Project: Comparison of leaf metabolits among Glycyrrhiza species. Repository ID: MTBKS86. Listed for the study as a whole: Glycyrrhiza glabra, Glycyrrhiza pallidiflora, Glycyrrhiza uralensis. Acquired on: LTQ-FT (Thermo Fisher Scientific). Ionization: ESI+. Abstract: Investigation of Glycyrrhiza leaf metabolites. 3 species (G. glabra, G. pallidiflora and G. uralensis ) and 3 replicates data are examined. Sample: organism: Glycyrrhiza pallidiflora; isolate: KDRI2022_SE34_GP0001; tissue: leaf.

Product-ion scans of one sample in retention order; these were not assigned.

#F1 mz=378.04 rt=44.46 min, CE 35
310.00 : 100

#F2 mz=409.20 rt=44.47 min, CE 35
281.16 : 2
337.11 : 100
353.15 : 23
391.20 : 7

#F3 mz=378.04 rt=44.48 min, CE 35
309.99 : 100

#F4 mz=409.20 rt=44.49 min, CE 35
281.18 : 1
335.18 : 1
337.12 : 100
353.14 : 24
391.17 : 10

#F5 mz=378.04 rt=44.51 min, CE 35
309.96 : 100

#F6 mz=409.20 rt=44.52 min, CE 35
281.11 : 1
335.18 : 2
337.12 : 100
353.24 : 25
391.18 : 15

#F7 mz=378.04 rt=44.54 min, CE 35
309.99 : 100

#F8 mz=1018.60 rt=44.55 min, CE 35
447.49 : 14
521.27 : 20
695.39 : 14
711.21 : 26
725.17 : 15
773.41 : 19
818.64 : 17
949.42 : 14
982.19 : 27
1000.26 : 100

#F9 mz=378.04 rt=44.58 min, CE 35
309.98 : 100

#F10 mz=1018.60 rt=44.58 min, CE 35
533.50 : 35
553.20 : 43
609.19 : 43
653.60 : 49
664.11 : 47
695.09 : 54
711.34 : 38
879.09 : 32
958.47 : 36
1000.52 : 100

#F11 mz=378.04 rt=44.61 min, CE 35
309.98 : 100

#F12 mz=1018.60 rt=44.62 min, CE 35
405.40 : 21
549.53 : 30
703.55 : 20
711.42 : 100
855.03 : 28
857.69 : 26
924.57 : 21
974.24 : 36
975.27 : 41
1000.58 : 50
